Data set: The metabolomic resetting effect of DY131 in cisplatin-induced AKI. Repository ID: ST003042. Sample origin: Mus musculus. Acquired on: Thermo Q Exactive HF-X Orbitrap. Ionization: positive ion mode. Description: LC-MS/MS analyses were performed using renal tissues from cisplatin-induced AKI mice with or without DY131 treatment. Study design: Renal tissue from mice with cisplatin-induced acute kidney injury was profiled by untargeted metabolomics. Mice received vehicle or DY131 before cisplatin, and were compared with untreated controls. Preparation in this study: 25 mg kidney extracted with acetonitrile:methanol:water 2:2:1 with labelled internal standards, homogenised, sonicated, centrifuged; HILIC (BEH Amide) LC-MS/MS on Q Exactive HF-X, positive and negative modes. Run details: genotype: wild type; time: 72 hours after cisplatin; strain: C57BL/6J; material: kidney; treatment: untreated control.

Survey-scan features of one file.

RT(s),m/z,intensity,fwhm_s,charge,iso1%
153,114.1,6.4e5,11,-,-
154,137.0,6.7e5,8,-,-
154,285.1,3.5e5,35,1,18
155,191.1,6.4e5,5,-,-
155,204.1,5.9e5,13,1,13
156,122.1,6.9e5,47,-,-
157,129.1,3.6e5,18,-,-
158,181.0,8.1e5,24,-,-
158,170.1,6.3e5,7,-,-
159,864.6,1.1e6,5,1,58
159,385.3,3.7e5,11,-,-
160,816.6,1.2e7,5,1,48
160,878.6,7.9e5,5,1,51
161,814.6,3.3e6,6,-,-
161,854.6,3.2e6,5,1,48
162,774.5,7.9e6,7,1,53
162,184.1,7.9e5,4,-,-
162,858.6,4.9e5,6,1,56
163,772.5,2.4e6,6,1,50
163,750.5,1.9e6,7,1,41
163,860.6,4.4e5,6,-,-
164,818.6,2.0e7,6,1,54
164,748.5,5.0e6,7,1,47
164,752.6,1.3e6,7,1,42
165,834.6,2.1e7,5,1,51
165,832.6,1.0e7,5,1,54
165,830.6,7.2e6,6,1,54
165,810.6,2.5e7,6,1,48
165,724.5,3.6e6,8,1,45
166,792.6,1.1e8,5,1,49
166,790.6,5.0e6,9,1,47
167,806.6,1.9e8,5,1,52
167,804.5,4.1e6,6,1,61
167,778.6,2.7e6,6,1,51
167,184.1,1.9e6,13,-,-
168,782.6,9.5e7,5,1,47
168,812.6,4.2e6,8,1,40
169,768.6,1.6e7,4,1,47
169,766.5,1.1e7,4,1,47
169,780.6,8.8e6,4,-,-
